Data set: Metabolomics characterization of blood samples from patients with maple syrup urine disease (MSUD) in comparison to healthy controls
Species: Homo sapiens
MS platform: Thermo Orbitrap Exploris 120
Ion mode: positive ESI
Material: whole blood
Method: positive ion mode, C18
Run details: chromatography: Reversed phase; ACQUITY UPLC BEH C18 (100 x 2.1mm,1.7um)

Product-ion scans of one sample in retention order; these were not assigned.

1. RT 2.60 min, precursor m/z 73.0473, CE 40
strong (>30%): 55.0548 62.0243 71.0296 73.0473
medium (5-30%): 56.0502 56.0583 61.0107 62.5256 71.5301

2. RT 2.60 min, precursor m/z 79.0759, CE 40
strong (>30%): 53.0392 63.9981
medium (5-30%): 53.0028 56.9653 61.0110 77.0391

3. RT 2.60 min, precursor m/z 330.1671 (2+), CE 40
strong (>30%): 70.0656 116.0706
medium (5-30%): 56.0502 72.0816 84.0811 86.0969 98.9846 104.0527 110.0713 217.1172

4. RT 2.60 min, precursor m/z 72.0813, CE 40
strong (>30%): 55.0548 72.0812
medium (5-30%): 55.0183 57.0579 61.0111
weak (<5%): 53.0390

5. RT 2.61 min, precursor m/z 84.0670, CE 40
strong (>30%): 63.0229 72.0282
medium (5-30%): 56.0501
weak (<5%): 81.0335

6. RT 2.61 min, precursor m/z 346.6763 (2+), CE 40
strong (>30%): 70.0656 86.0965 120.0808 295.1637
medium (5-30%): 72.0815 76.0396 84.0813 166.0874 295.6682 346.6747

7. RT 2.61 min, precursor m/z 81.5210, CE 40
strong (>30%): 62.0243 71.0295
medium (5-30%): 79.0545

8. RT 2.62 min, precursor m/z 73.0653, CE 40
strong (>30%): 55.0548 62.0243 71.0295
medium (5-30%): 56.0501 61.0107 71.5303 73.0651
weak (<5%): 56.0581 62.5249 62.9903

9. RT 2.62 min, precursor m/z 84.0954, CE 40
strong (>30%): 63.0230 72.0282
medium (5-30%): 56.0501
weak (<5%): 81.0331

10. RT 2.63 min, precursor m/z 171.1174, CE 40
strong (>30%): 125.1120
medium (5-30%): 69.9834 70.9801 87.9939 88.9904 106.0043 107.0005 124.1057 129.0206 130.0168

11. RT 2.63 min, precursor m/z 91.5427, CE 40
strong (>30%): 73.0473
medium (5-30%): 56.9653 65.0390 71.0294 72.9375 74.0477 82.0142

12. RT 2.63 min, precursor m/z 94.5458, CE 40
strong (>30%): 62.0243 71.0295
medium (5-30%): 63.0230 72.0282 82.0142
weak (<5%): 67.0548 80.0348

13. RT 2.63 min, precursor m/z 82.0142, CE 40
strong (>30%): 62.0243 71.0295
medium (5-30%): 55.0548 82.0141

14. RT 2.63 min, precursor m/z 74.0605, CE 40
strong (>30%): 71.0295 74.0604
medium (5-30%): 57.0340 62.0243 71.5302 72.0283
weak (<5%): 56.0501 56.9650 62.5249 63.0230

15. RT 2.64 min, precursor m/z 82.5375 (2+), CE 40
strong (>30%): 62.0243 71.0295
medium (5-30%): 55.0548 62.5249 63.0229 71.5301 72.0282 100.0245

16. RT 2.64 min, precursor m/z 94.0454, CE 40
strong (>30%): 62.0243 71.0295
medium (5-30%): 63.0230 72.0282 82.0141

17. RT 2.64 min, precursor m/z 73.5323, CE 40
strong (>30%): 55.0547 62.0243 71.0295
medium (5-30%): 56.0500 61.0108 62.5250 71.5301 72.0282
weak (<5%): 56.0579 62.9901

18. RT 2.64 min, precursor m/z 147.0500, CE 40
strong (>30%): 68.9826 86.9926 91.0544 105.0030
medium (5-30%): 70.9801 87.0996

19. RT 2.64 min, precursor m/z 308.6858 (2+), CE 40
strong (>30%): 72.0812 129.1021
medium (5-30%): 55.0545 70.0655 76.0215 84.0442 84.0809 162.0212 179.0473 216.5830

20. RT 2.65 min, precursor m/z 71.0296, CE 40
strong (>30%): 55.0547 62.0244 71.0295
medium (5-30%): 53.0392 57.0578 62.5245 63.0229
weak (<5%): 53.0027

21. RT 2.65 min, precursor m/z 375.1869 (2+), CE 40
strong (>30%): 70.0653 86.0973 120.0809 244.0938 323.6742 324.1833 375.1823
medium (5-30%): 84.0449 132.0809 133.0611

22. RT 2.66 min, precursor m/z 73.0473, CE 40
strong (>30%): 55.0548 62.0243 71.0295 73.0472
medium (5-30%): 56.0500 56.0581 61.0109 71.5303
weak (<5%): 62.5252

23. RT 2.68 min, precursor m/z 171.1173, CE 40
strong (>30%): 125.1120
medium (5-30%): 69.9834 70.9801 87.9939 88.9903 106.0043 107.0008 124.1058 129.0203 130.0169

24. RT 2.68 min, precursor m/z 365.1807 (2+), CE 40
strong (>30%): 70.0656 124.0869 136.0754 283.6500
medium (5-30%): 72.0812 86.0967 91.0544 227.1118 284.1520 365.1827

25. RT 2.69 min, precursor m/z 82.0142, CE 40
strong (>30%): 62.0243 71.0295
medium (5-30%): 55.0547 82.0142

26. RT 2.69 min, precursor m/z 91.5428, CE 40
strong (>30%): 65.0391 73.0472
medium (5-30%): 56.9653 71.0294 72.9374 74.0472 82.0145
weak (<5%): 62.0239

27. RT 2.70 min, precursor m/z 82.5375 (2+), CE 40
strong (>30%): 62.0243 71.0295
medium (5-30%): 55.0548 62.5250 63.0230 71.5302 72.0282 100.0246

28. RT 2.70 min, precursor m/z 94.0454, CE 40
strong (>30%): 62.0243 71.0295
medium (5-30%): 63.0229 72.0282 82.0140

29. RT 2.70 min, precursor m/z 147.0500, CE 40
strong (>30%): 119.0684
medium (5-30%): 68.9825 86.9928 91.0538 92.0577 105.0032 118.0642
weak (<5%): 120.0714

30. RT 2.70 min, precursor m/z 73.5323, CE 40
strong (>30%): 55.0547 62.0243 71.0295
medium (5-30%): 61.0107 62.5251 71.5300 72.0283

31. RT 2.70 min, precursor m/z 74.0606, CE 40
strong (>30%): 71.0295 74.0604
medium (5-30%): 57.0340 62.0243 71.5302 72.0283
weak (<5%): 56.0501 62.5251 63.0231

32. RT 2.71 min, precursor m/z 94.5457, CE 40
strong (>30%): 62.0243 71.0295
medium (5-30%): 63.0229 72.0282 82.0140

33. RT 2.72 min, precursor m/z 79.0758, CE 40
strong (>30%): 53.0391 63.9983
medium (5-30%): 51.0233 53.0027 56.9655 61.0114 67.9900 77.0388

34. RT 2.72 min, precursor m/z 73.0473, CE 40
strong (>30%): 55.0547 62.0244 71.0295 73.0472
medium (5-30%): 56.0501 61.0108 71.5302
weak (<5%): 62.5253 62.9903

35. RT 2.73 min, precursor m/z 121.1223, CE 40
strong (>30%): 65.0392 79.0548 93.0701 104.0581
medium (5-30%): 76.0879 91.0555 105.0706

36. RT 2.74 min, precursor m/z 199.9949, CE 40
strong (>30%): 154.0414
medium (5-30%): 118.0651 119.0728 155.0447

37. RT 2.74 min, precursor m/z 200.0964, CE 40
strong (>30%): 154.0415
medium (5-30%): 118.0651 119.0728 155.0448

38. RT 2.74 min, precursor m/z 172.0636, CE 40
strong (>30%): 70.9801 88.9904 107.0007 126.1152 130.0167
medium (5-30%): 84.0114 102.0212 112.0064 125.1110 149.0479

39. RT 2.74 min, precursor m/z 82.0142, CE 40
strong (>30%): 62.0243 71.0295
medium (5-30%): 55.0548 82.0142
weak (<5%): 80.0347

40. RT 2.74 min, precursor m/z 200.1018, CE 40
strong (>30%): 154.0414
medium (5-30%): 118.0651 119.0727 155.0447

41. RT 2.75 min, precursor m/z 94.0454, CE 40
strong (>30%): 62.0243 71.0295
medium (5-30%): 63.0229 72.0283 82.0141

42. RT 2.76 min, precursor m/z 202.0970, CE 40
strong (>30%): 156.0384
medium (5-30%): 118.0651 119.0727 157.0417

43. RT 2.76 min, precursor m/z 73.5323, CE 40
strong (>30%): 55.0547 62.0243 71.0295
medium (5-30%): 56.0500 56.0581 61.0109 62.5249 71.5302 72.0285
weak (<5%): 62.9900

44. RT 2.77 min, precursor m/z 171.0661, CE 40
strong (>30%): 87.9940 125.1120
medium (5-30%): 69.9834 70.9802 88.9903 106.0044 107.0008 124.1056 129.0203 130.0169

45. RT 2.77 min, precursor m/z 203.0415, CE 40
strong (>30%): 157.0417
medium (5-30%): 119.0688 120.0763 156.0385

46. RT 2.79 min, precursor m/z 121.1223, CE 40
strong (>30%): 65.0393 93.0706 104.0578 105.0709
medium (5-30%): 79.0546 91.0551 104.8873

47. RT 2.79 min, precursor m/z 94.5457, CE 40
strong (>30%): 62.0243 71.0295
medium (5-30%): 63.0230 72.0282 82.0141

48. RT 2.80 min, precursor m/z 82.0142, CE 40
strong (>30%): 62.0243 71.0295
medium (5-30%): 55.0548 82.0141

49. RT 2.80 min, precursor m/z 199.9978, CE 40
strong (>30%): 154.0415
medium (5-30%): 118.0651 119.0728 155.0447

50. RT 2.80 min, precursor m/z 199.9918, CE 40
strong (>30%): 154.0415
medium (5-30%): 118.0651 119.0728 155.0447

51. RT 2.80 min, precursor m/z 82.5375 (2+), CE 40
strong (>30%): 62.0242 71.0295
medium (5-30%): 55.0547 62.5250 63.0229 71.5301 72.0282 100.0244

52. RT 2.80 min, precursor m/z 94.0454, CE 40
strong (>30%): 62.0243 71.0295
medium (5-30%): 63.0229 72.0282 82.0142
weak (<5%): 80.0346

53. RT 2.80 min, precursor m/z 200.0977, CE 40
strong (>30%): 154.0414
medium (5-30%): 118.0650 119.0727 155.0446

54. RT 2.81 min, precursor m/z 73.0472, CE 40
strong (>30%): 55.0547 62.0243 71.0296 73.0472
medium (5-30%): 56.0502 61.0110 62.5250 71.5303
weak (<5%): 56.0583

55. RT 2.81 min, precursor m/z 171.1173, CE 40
strong (>30%): 87.9939 88.9905 106.0044 125.1120
medium (5-30%): 69.9833 70.9800 86.9930 107.0007 129.0202 130.0169

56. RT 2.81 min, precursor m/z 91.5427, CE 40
strong (>30%): 65.0391 73.0473
medium (5-30%): 56.9652 71.0294 72.9375 74.0466 80.0365 82.0142 84.0117
weak (<5%): 60.9589

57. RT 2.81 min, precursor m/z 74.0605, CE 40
strong (>30%): 71.0295 74.0605
medium (5-30%): 62.0243 71.5302 72.0281
weak (<5%): 56.0500 57.0340 62.5250 63.0229

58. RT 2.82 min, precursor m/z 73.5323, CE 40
strong (>30%): 55.0548 62.0243 71.0295
medium (5-30%): 56.0497 61.0109 62.5246 71.5301 72.0280
weak (<5%): 63.0231

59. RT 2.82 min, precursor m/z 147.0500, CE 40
strong (>30%): 68.9828 86.9928 91.0545 105.0034 119.0685
medium (5-30%): 58.0400

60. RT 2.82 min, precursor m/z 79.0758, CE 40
strong (>30%): 53.0392 63.9981
medium (5-30%): 51.0238 53.0029 56.9653 61.0109 61.2474 62.0193 67.2280 77.0389

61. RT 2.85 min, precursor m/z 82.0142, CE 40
strong (>30%): 62.0243 71.0295
medium (5-30%): 55.0547 82.0141

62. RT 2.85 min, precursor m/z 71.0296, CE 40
strong (>30%): 55.0548 62.0243 71.0296
medium (5-30%): 53.0032 53.0389 56.0500 57.0578 62.5249

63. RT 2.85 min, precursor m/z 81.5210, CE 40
strong (>30%): 62.0243 71.0295
medium (5-30%): 79.0545

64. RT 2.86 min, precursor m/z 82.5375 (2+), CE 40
strong (>30%): 62.0243 71.0295
medium (5-30%): 55.0548 62.5249 63.0230 71.5302 72.0282 100.0245

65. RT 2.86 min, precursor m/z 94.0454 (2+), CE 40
strong (>30%): 62.0243 71.0295
medium (5-30%): 62.5249 63.0229 71.5301 72.0282 82.0142 100.0245
weak (<5%): 80.0348

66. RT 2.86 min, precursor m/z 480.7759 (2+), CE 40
strong (>30%): 70.0656 84.0811 86.0968 129.1021 480.7758
medium (5-30%): 84.0451 211.1560 240.1362 399.2347 472.2682

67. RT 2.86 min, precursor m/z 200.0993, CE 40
strong (>30%): 154.0414
medium (5-30%): 118.0650 119.0727 155.0446

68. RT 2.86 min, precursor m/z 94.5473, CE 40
strong (>30%): 62.0243 71.0295
medium (5-30%): 63.0229 72.0283 82.0141

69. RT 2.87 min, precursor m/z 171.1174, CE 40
strong (>30%): 69.9834 70.9801 87.9939 88.9904 106.0043 107.0009 125.1121 129.0202
medium (5-30%): 86.9931 130.0169

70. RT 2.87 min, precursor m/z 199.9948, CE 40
strong (>30%): 154.0414
medium (5-30%): 118.0650 119.0727 155.0446

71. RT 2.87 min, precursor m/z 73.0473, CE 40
strong (>30%): 55.0548 62.0243 71.0295 73.0473
medium (5-30%): 61.0111 71.5302
weak (<5%): 62.5250

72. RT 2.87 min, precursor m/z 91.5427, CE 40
strong (>30%): 65.0391 73.0472
medium (5-30%): 56.9652 62.0244 71.0294 72.9374 82.0140
weak (<5%): 70.9983 74.0482 83.0150

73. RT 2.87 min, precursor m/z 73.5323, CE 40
strong (>30%): 55.0547 62.0243 71.0295
medium (5-30%): 56.0499 61.0110 62.5250 71.5302 72.0280
weak (<5%): 63.0232

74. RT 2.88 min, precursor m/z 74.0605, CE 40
strong (>30%): 62.0243 71.0295 74.0604
medium (5-30%): 62.5248 71.5300 72.0281
weak (<5%): 56.0501 57.0341 63.0231

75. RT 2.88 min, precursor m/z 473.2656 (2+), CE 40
strong (>30%): 84.0812 86.0967 129.1019 185.1641
medium (5-30%): 69.0702 72.0813 186.1239 213.1605 400.2173 733.3793

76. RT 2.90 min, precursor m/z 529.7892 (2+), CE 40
strong (>30%): 84.0448 84.0810 86.0966 129.1025 130.0495 147.0759 473.2455 473.7495 529.7925
medium (5-30%): 258.1104

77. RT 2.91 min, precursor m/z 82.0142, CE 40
strong (>30%): 62.0243 71.0295
medium (5-30%): 55.0548 82.0141

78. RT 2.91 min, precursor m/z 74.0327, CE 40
strong (>30%): 62.0243 71.0295
medium (5-30%): 56.0500 57.0340 62.5250 71.5300 72.0282

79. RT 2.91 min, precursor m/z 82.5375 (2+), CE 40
strong (>30%): 62.0243 71.0295
medium (5-30%): 55.0547 62.5250 63.0230 71.5302 72.0282 100.0244

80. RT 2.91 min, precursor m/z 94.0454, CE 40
strong (>30%): 62.0243 71.0295
medium (5-30%): 63.0230 72.0282 82.0141

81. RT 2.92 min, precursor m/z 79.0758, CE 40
strong (>30%): 53.0391 63.9981
medium (5-30%): 51.0236 53.0027 53.9982 56.9653 60.9873 61.0110 77.0390

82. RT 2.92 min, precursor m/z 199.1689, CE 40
strong (>30%): 154.0414
medium (5-30%): 118.0651 119.0728

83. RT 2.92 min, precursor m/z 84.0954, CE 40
strong (>30%): 63.0230 72.0283
weak (<5%): 56.0502 56.0582 81.0337

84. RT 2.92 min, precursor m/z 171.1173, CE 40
strong (>30%): 69.9833 70.9799 87.9938 88.9903 106.0042 107.0006 125.1119 129.0202 130.0166
medium (5-30%): 86.9930

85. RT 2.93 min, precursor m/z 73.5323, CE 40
strong (>30%): 55.0548 62.0243 71.0295
medium (5-30%): 56.0501 61.0109 62.5251 71.5303 72.0284

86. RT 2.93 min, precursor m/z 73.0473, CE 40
strong (>30%): 55.0548 62.0244 71.0295 73.0471
medium (5-30%): 61.0109 62.5248 71.5302

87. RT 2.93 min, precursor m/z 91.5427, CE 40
strong (>30%): 65.0389 73.0473 82.0141
medium (5-30%): 56.9652 62.0239 70.9986 71.0294 72.9371

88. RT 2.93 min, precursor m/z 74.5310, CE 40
strong (>30%): 57.0340 62.5250 63.0227 71.5301 72.0282
medium (5-30%): 56.0500 56.0583 56.9653 58.0293 71.0296

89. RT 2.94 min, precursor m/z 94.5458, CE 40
strong (>30%): 62.0243 71.0295
medium (5-30%): 63.0229 72.0282 82.0141

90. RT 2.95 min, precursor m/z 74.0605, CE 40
strong (>30%): 62.0243 71.0295 74.0604
medium (5-30%): 71.5303 72.0281
weak (<5%): 56.0498 57.0339 62.5255 63.0232

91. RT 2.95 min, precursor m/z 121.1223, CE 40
strong (>30%): 65.0389 91.0543 93.0703 98.0229 104.0579 105.0691 107.0733
medium (5-30%): 95.0504

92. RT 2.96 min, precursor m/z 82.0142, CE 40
strong (>30%): 62.0243 71.0295
medium (5-30%): 55.0547 82.0141

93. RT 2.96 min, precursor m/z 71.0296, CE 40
strong (>30%): 55.0547 62.0243 71.0295
medium (5-30%): 53.0027 57.0578
weak (<5%): 53.0393 56.0504 58.9985 63.0229

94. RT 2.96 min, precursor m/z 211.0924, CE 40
strong (>30%): 68.9825 70.0655 86.9928 110.0091 128.0200 147.0498
medium (5-30%): 82.0140 105.0033 170.0673

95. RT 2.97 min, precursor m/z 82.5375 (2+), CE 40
strong (>30%): 62.0243 71.0295
medium (5-30%): 55.0548 62.5250 63.0230 71.5302 72.0282 100.0244

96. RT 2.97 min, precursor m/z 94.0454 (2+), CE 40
strong (>30%): 62.0243 71.0295
medium (5-30%): 62.5250 63.0229 71.5301 72.0282 82.0142 100.0245

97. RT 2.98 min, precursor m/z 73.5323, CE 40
strong (>30%): 62.0243 71.0295
medium (5-30%): 55.0548 56.0501 61.0108 62.5250 71.5302 72.0284
weak (<5%): 63.0229

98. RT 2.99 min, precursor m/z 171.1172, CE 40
strong (>30%): 69.9835 70.9801 86.9931 87.9939 88.9904 106.0042 107.0009 125.1121 129.0203 130.0167

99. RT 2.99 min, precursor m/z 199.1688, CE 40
strong (>30%): 154.0415
medium (5-30%): 118.0651 119.0729

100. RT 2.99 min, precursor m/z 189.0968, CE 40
strong (>30%): 68.9826 86.9930 105.0034 147.0468
medium (5-30%): 69.9834 87.9938 106.0045 119.0683 123.0133 148.0494

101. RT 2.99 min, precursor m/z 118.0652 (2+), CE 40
strong (>30%): 91.0545 118.0646
medium (5-30%): 72.0813
weak (<5%): 58.0655 58.9536 59.0734

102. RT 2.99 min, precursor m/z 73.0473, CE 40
strong (>30%): 62.0243 71.0295 73.0472
medium (5-30%): 55.0548 61.0111 71.5301
weak (<5%): 62.5251

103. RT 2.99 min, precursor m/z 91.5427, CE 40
strong (>30%): 65.0391 73.0473
medium (5-30%): 56.9653 62.0241 71.0295 72.9376 82.0139
weak (<5%): 67.0245 74.0474

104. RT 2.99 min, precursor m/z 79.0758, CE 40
strong (>30%): 53.0391 63.9983
medium (5-30%): 53.0027 53.9980 56.9653 60.9872 61.0111 62.5457 77.0388

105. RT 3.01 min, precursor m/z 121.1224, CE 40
strong (>30%): 65.0393 91.0546 93.0704 95.0490 98.0217 104.0577 105.0698 107.0281 107.0732
medium (5-30%): 54.0065

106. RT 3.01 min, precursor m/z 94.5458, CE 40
strong (>30%): 62.0243 71.0295
medium (5-30%): 63.0230 72.0281 80.0348 82.0141

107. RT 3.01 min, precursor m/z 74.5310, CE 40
strong (>30%): 57.0338 62.5249 63.0233 71.5302 72.0281
medium (5-30%): 56.0501 56.9654 58.0291 71.0294 71.1138

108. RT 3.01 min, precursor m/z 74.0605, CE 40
strong (>30%): 62.0243 71.0295 74.0604
medium (5-30%): 57.0338 62.5252 63.0231 71.5304 72.0283
weak (<5%): 56.0500

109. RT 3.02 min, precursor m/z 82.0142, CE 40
strong (>30%): 62.0243 71.0295
medium (5-30%): 55.0547 82.0141

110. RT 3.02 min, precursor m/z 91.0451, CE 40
strong (>30%): 56.9653 73.0472
medium (5-30%): 62.0239 65.0390 71.0293 72.9377 80.0366 82.0137
weak (<5%): 74.0476 75.0271

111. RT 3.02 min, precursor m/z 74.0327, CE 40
strong (>30%): 62.0243 71.0296
medium (5-30%): 57.0341 62.5249 63.0231 71.5304 72.0281
weak (<5%): 56.0500

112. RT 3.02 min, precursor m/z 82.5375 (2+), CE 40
strong (>30%): 62.0243 71.0296
medium (5-30%): 55.0548 62.5250 63.0229 71.5302 72.0282 100.0246

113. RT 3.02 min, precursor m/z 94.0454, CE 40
strong (>30%): 62.0243 71.0295
medium (5-30%): 63.0230 72.0282 82.0140

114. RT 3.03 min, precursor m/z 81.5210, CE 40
strong (>30%): 62.0243 71.0295
medium (5-30%): 79.0547

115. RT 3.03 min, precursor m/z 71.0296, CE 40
strong (>30%): 55.0548 62.0243 71.0295
medium (5-30%): 53.0029 57.0579 62.5251 63.0233
weak (<5%): 53.0390 55.0186

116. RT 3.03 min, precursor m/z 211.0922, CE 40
strong (>30%): 68.9822 70.0651 82.0135 86.9931 105.0039 110.0082 128.0189 147.0497
medium (5-30%): 65.0193 170.0652

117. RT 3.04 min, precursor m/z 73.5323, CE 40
strong (>30%): 62.0243 71.0295
medium (5-30%): 55.0547 61.0110 62.5250 71.5302 72.0283
weak (<5%): 56.0500

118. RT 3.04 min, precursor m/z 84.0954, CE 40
strong (>30%): 63.0230 72.0282
medium (5-30%): 56.0501
weak (<5%): 56.0581
